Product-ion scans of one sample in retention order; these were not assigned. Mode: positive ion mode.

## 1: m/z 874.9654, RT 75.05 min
858.1150; 100
857.0457; 49
575.6963; 9
689.7693; 8
577.6660; 5
814.9413; 4
603.6914; 4
562.8586; 4
618.8877; 4
840.0912; 3

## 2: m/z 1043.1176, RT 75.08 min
1008.2634; 100
1025.3055; 55
1026.2610; 36
990.2906; 17
687.8218; 12
715.8584; 11
969.2396; 9
983.2496; 7
718.8966; 6
1007.3523; 5
538.7896; 5
985.1339; 5
1024.3390; 4
987.2357; 3
717.9407; 3
1027.1622; 3
685.8987; 3
1011.3396; 3

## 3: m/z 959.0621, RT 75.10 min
942.1647; 100
941.2601; 52
924.2480; 16
940.2900; 9
923.3552; 5
659.7871; 4
899.2133; 4
927.0061; 4
901.1299; 3
913.1411; 3

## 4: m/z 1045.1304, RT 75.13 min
106.8944; 100
754.5104; 95
712.7580; 86
387.4731; 84
228.9981; 83
96.8553; 74
174.0012; 74
857.5508; 71
95.9560; 71
485.7366; 71
279.8413; 69
100.0304; 60

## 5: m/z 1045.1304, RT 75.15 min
1028.3300; 100
1010.2567; 95
1027.1989; 39
992.3801; 14
1009.2589; 7
689.9628; 7
986.9446; 6
989.2540; 6
1011.2393; 5
985.2831; 5
971.1447; 5
943.1461; 5
688.7487; 5
984.0297; 4
986.1464; 4
1014.6051; 4
933.2141; 4
792.9469; 3
357.2365; 3
686.7491; 3

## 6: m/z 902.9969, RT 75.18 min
886.1804; 100
885.1696; 49
590.8093; 18
646.8937; 7
603.6305; 7
591.8875; 6

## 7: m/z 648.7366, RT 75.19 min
648.7355; 100
647.7249; 16
648.5071; 1
648.5529; 1
648.4542; 1
648.4067; 1
648.9550; 1
649.0049; 1
648.3558; 1
648.9061; 1
648.3071; 1

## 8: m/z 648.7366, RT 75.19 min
648.9508; 100
648.2039; 25

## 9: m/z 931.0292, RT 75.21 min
914.2185; 100
913.2808; 50
618.8923; 19
646.8832; 12
619.8728; 8
912.6509; 8
647.8969; 5

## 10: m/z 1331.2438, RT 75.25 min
1314.6409; 100
695.7014; 56
1315.6899; 50
1272.4510; 42
665.8954; 35
694.7408; 30
1274.4347; 24
667.9587; 20
722.7330; 19
723.8333; 19
666.8832; 18
1313.6722; 16
1296.5266; 16
725.9367; 15
1287.4838; 14
1019.2477; 12
1300.4911; 11
751.9369; 11
727.7322; 10
1000.3165; 10
1244.5737; 10
1062.4938; 10
634.6552; 9
1242.5457; 9
1231.0989; 9
1323.0114; 9
660.9816; 8
1302.3912; 8

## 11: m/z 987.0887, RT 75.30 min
970.1724; 100
969.2882; 35
952.2538; 8
968.2825; 8
659.7814; 6
926.9779; 5
929.1055; 5
970.8796; 5
951.1650; 4
687.7712; 3
928.0543; 3

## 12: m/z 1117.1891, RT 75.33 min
1099.3839; 100
1100.3024; 51
1057.1187; 35
1061.3262; 28
1108.5377; 18
1085.2697; 12
1059.1190; 11
1058.1343; 11
1031.5044; 10
983.0793; 10
1082.3495; 9
986.2510; 9
1034.4939; 9
796.9940; 9
982.4763; 8
606.5353; 8
710.9546; 8
1089.2684; 7
1027.0530; 7
1080.0210; 7
1045.0917; 7
1054.3934; 7
1005.2423; 7
570.7186; 7
866.3164; 7
512.5114; 6
698.0585; 6
846.8405; 6

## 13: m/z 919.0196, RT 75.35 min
902.1388; 100
901.1539; 64
900.2205; 18
859.0486; 16
884.1316; 13
873.2595; 8
590.8729; 8
887.2157; 7
860.0129; 7
680.9603; 7
592.8466; 6
594.8287; 6
845.4452; 6
903.0361; 5
831.2131; 5
635.0201; 5
605.0997; 5
877.3224; 4
841.4315; 4
667.2090; 4
577.7335; 4
890.0231; 4
676.9375; 4
650.8220; 4
829.1788; 4
577.0344; 4
605.7650; 4
860.8934; 3

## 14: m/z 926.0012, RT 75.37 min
908.0784; 100
908.9623; 23
899.2473; 14
673.8525; 11
786.1265; 11
601.7992; 10
842.1168; 9
575.7794; 9
600.8636; 9
897.2803; 9
561.7380; 9
772.0446; 8
603.7833; 8
814.0481; 8
744.0925; 8
800.0294; 7
716.0345; 7
547.7731; 7
730.0448; 7
757.8695; 7
701.8976; 7
856.1514; 7
617.8344; 6
865.9730; 6
870.1257; 6
631.7860; 6
589.7779; 6
477.6723; 6

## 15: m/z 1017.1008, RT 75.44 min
201.1262; 100
106.8932; 79
626.4583; 72
385.3268; 72
444.0339; 71
564.3279; 69
754.2354; 69
132.8680; 63
123.1172; 63
341.7332; 61
780.0513; 61
110.0163; 58
111.0356; 58
620.4269; 58
772.1486; 57

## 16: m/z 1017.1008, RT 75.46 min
1000.2408; 100
999.2689; 12
982.5256; 4

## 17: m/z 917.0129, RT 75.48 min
900.1245; 100
899.1429; 37
898.4884; 8
856.8784; 6
882.1519; 5

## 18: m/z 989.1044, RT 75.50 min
97.1010; 100
109.1009; 79
184.0723; 79
95.0855; 76
971.0049; 65
111.1165; 63
689.6458; 58
171.1112; 48
356.3883; 46
125.1318; 41
563.0573; 37
422.7974; 37
458.1960; 33
847.7685; 31
503.1990; 30
477.7988; 27

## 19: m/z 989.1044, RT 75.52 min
972.2421; 100
971.2402; 55
970.1747; 7
929.0204; 6
689.8517; 5
954.1597; 4
715.8639; 4
633.7471; 3
687.8368; 3
953.5056; 3

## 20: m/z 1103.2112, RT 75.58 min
1085.2633; 100
1043.9430; 29
1047.8567; 20
1094.1504; 16
920.0990; 16
747.7649; 15
1067.3073; 10
931.2043; 10
851.6544; 10
821.0994; 9
1017.1605; 8
574.5986; 7
1050.4902; 7
580.5359; 7
942.0966; 7
898.7770; 7
849.8291; 7
1046.8456; 7
1054.3643; 7
585.6376; 7
791.9515; 7
933.0569; 7
795.0371; 6
1059.3677; 6
594.6213; 6
571.6764; 6
943.4280; 6
1045.2838; 6

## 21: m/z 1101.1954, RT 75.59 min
217.1224; 100
1083.1945; 98
905.4778; 71
994.8710; 71
296.7302; 68
305.9874; 66
674.8015; 61
163.9425; 59
290.8490; 58
470.5092; 54

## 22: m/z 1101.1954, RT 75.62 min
1084.4073; 100
1083.2710; 73
1066.3611; 39
1065.6561; 24
1048.5271; 18
1041.3549; 12
844.7177; 7
1043.1437; 7
919.0712; 7
799.9100; 6
715.7811; 6
1042.2765; 6
1067.3715; 5
985.2535; 5
1045.3132; 5
1026.4987; 5
856.8516; 5
635.8959; 5
1025.3160; 5
1085.3964; 5
805.0193; 4
689.8298; 4
979.3073; 4
969.2064; 4
1023.4894; 4
1027.7078; 4
882.0138; 4
756.7904; 4

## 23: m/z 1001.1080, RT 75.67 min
984.1833; 100
983.2502; 85
966.2671; 22
965.2709; 17
941.0133; 14
991.7233; 10
421.4885; 9
941.9395; 8
927.4594; 7
969.2631; 6
943.1244; 6
690.8077; 6
661.6022; 6
970.8198; 6
896.1771; 6
913.1511; 6
676.9548; 5
985.2374; 5
903.1517; 5
621.2473; 5
745.3411; 5
615.7662; 4
622.9017; 4
958.0619; 4
869.7263; 4
818.8143; 4
782.4562; 4
974.1289; 4

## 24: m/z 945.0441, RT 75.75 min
928.1582; 100
927.2384; 33
926.0771; 4

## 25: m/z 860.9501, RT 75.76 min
860.9495; 100
300.3254; 30
356.3879; 16
296.3306; 7
842.9400; 4
352.3929; 4
282.3150; 3
328.3564; 2
338.3775; 2

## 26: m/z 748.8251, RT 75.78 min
300.3253; 100
184.0728; 41
338.3772; 40
748.8293; 12
660.7346; 5
282.3150; 4
328.3563; 3

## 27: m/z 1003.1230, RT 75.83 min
184.0726; 100
502.1421; 19
533.0765; 19
726.1476; 18
110.0373; 18
312.8492; 18
495.1466; 17
888.1258; 17
279.0392; 16
459.0788; 16
368.3913; 15
660.4696; 14

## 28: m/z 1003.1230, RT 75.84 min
985.1919; 100
986.2166; 64
942.9392; 18
947.0601; 14
943.8345; 12
971.0292; 9
692.9978; 9
967.9734; 7
750.9600; 7
882.0677; 7
915.0648; 6
574.8094; 6
959.9432; 6
974.9303; 6
969.2224; 6
810.6266; 6
931.7081; 5
874.9670; 5
246.2303; 5
917.9309; 5
907.1876; 5
995.1957; 4
616.6883; 4
592.7694; 4
634.6921; 4
966.8022; 4
848.7980; 4
958.9692; 4

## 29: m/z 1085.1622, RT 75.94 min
1050.3325; 100
1068.4133; 38
1067.2610; 36
1032.2496; 12
1011.2286; 11
1049.3544; 9
1025.3708; 5

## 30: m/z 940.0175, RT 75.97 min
922.1630; 100
913.1989; 38
923.1259; 22
882.1058; 11
672.0083; 11
879.9680; 10
911.2163; 9
631.7922; 9
702.0122; 9
673.9743; 9
643.9113; 7
617.7879; 7
870.0608; 7
642.7954; 6
670.8979; 6
856.2239; 6
687.8817; 6
716.0343; 6
851.9976; 6
771.9340; 6
629.8550; 6
744.0146; 6
904.0564; 6
309.3734; 6
884.1864; 5
645.8265; 5
491.6954; 5
616.7141; 5

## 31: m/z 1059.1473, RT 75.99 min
201.1277; 100
473.7874; 51
330.6606; 46
231.2482; 45
445.8878; 43
748.1253; 42
184.0724; 40
568.8547; 39

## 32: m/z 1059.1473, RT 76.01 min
1042.2585; 100
1041.1320; 8

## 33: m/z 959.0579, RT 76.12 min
942.2391; 100
941.2487; 56
646.8654; 27
647.9036; 18

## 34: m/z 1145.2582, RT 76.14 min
189.8619; 100
213.9203; 97
393.2886; 95
285.2848; 93
366.7648; 92
388.2989; 91
751.3864; 90
176.1686; 89
506.9054; 88
752.2219; 86
651.0089; 84
91.8711; 74
257.7531; 73

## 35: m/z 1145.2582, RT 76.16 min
1127.4333; 100
892.8519; 42
1128.3824; 34
1113.2646; 29
1085.9451; 24
1090.3928; 23
1060.0059; 22
668.2073; 17
1109.2883; 16
1117.4293; 15
1089.3196; 15
861.1974; 14
863.2435; 13
1106.3735; 13
845.9753; 12
873.2880; 12
1095.6355; 11
1010.2085; 11
1136.4546; 11
871.0137; 11
956.9421; 11
878.7090; 10
895.3597; 10
810.8660; 9
774.9512; 9
867.6959; 8
1023.8292; 8
992.5511; 8

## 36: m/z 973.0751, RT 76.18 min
956.2731; 100
955.1428; 39
913.3436; 8
938.1617; 6
957.2812; 4

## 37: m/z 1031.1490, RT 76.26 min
184.0733; 100
733.4870; 87
959.3687; 85
434.2697; 75
209.9086; 72
780.0120; 70
216.1830; 68
961.0543; 68
940.5122; 67
332.1609; 65
397.7310; 65
362.0406; 64
602.8485; 63
422.8619; 62
729.7170; 60

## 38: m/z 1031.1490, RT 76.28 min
1014.3064; 100
1013.3695; 63
1012.5436; 23
996.3044; 7
1014.9141; 7
951.2347; 7
968.6864; 6
1001.0696; 6
624.9343; 6
995.0776; 5
985.2910; 5
946.1385; 5
987.1907; 5
825.7578; 5
730.3917; 4
973.9772; 4
970.9319; 4
894.9771; 4
507.8164; 4
918.6683; 4
748.7766; 4
989.2357; 3
1018.7407; 3
952.3260; 3
937.5376; 3
988.0135; 3
843.5642; 3
903.7288; 3

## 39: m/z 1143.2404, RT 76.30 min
1125.4027; 100
891.6764; 27
1126.2727; 23
1083.1532; 22
1039.4365; 18
1071.1741; 18
1085.4005; 16
1086.2079; 15
520.6450; 14
1011.0730; 11
1044.2433; 11
1109.4142; 11
1027.1354; 10
751.1582; 10
1133.8851; 10
915.9479; 9
1025.2112; 9
1083.9664; 9
1084.6888; 8
1012.2097; 8
1058.3403; 8
1111.5870; 8
831.1956; 8
684.8064; 8
552.9459; 7
934.2954; 7
352.4307; 7
473.3319; 7

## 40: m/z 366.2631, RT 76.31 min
320.2957; 100
348.2119; 77
109.1005; 65
95.0851; 59
180.1374; 56
348.3227; 56
330.2040; 47
123.1159; 45
97.0638; 43
135.1157; 43
164.1066; 40
321.2950; 40
284.2922; 37
270.9105; 37
239.1852; 32
213.2450; 29

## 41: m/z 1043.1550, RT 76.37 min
1025.3424; 100
1026.2961; 87
1008.2634; 15
1012.7401; 13
1007.3695; 12
715.9200; 11
980.8684; 10
983.4866; 10
687.8682; 10
945.2378; 8
912.9967; 7
985.3645; 7
919.1598; 7
772.0797; 7
924.4598; 6
656.9777; 6
560.9095; 6
887.9821; 6
897.0820; 6
609.3807; 6
855.8383; 6
946.3801; 5
995.2583; 5
990.3148; 5
535.8975; 5
1036.4038; 5
1011.4802; 5
1000.5524; 5

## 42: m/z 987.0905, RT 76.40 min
970.2147; 100
969.3572; 22
968.3683; 5

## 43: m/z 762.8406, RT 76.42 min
356.3873; 100
184.0726; 81
762.8436; 12
185.0761; 7
338.3767; 4

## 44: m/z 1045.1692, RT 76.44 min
184.0740; 100
106.8958; 74
1021.9264; 73
245.8176; 62
436.5351; 61
869.2884; 58
199.9009; 55
239.9643; 51
439.0130; 48
193.0768; 48
190.2210; 44
93.9046; 44

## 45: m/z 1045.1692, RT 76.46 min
1027.3165; 100
1028.3352; 63
985.1470; 18
688.8358; 15
914.9039; 11
970.8357; 11
1009.4453; 11
1013.5281; 11
789.7908; 10
661.0365; 10
969.3962; 9
782.0438; 9
1002.0082; 8
840.8422; 8
768.0332; 8
957.2976; 8
1014.2762; 8
692.8096; 7
711.1183; 7
970.0212; 7
957.9624; 7
730.9871; 7
947.2689; 6
1010.1725; 6
751.5647; 6
942.9723; 6
867.7349; 6
945.9102; 6

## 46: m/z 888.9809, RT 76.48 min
888.9803; 100
356.3874; 17
300.3250; 11
328.3562; 11
870.9681; 4
352.3925; 4
272.2939; 3
296.3301; 3
324.3613; 2
338.3768; 2
184.0727; 2
310.3459; 1
282.3150; 1
268.2991; 1
384.4187; 1

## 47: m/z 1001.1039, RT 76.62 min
984.2462; 100
983.1798; 90
941.3761; 16
966.1288; 16
940.3374; 15
965.2242; 13
564.7240; 12
955.2903; 11
913.2411; 6
968.8735; 6
938.8975; 6
899.2024; 6
886.7762; 5
523.4724; 5
944.9885; 5
774.0309; 5
958.3693; 5
689.7533; 5
887.9587; 5
282.3206; 4
730.8921; 4
956.1575; 4
636.9493; 4
759.0344; 4
836.8091; 3
802.0549; 3
770.7913; 3
814.0508; 3

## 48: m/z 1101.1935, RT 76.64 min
1084.3728; 100
1083.2515; 5

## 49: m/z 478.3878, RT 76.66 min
460.3940; 100
461.3305; 43
420.3733; 23
418.4196; 17
436.3412; 9
419.4095; 9
443.2615; 9
450.5328; 7
459.4153; 7
361.0477; 7
421.4148; 6
432.4451; 6
434.4042; 6
442.1522; 6
337.2787; 6
393.3240; 6
267.3068; 6
391.4225; 6
415.3129; 5
417.3900; 5
321.3699; 5
462.2336; 4
435.4195; 4
422.2925; 4
264.7090; 4
371.2925; 4
380.2244; 3
433.3915; 3

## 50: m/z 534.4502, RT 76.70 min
516.4793; 100
517.4684; 36
474.4932; 16
296.3256; 14
476.3609; 13
475.4612; 8
492.7525; 8
447.4135; 6
499.4745; 5

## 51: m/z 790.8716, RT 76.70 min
300.3249; 100
184.0726; 66
790.8721; 38
338.3769; 23
185.0760; 11
328.3558; 4
186.0766; 3
534.5944; 3

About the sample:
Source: Homo sapiens
MS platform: LTQ Orbitrap Velos
Preparation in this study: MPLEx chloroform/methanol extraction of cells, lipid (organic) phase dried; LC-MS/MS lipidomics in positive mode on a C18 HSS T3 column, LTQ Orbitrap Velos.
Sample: treatment: icMERS-CoV infection; method: lipidomics LC-MS/MS, HSST3 column, positive mode; time: 36 h; material: primary lung fibroblasts
Project: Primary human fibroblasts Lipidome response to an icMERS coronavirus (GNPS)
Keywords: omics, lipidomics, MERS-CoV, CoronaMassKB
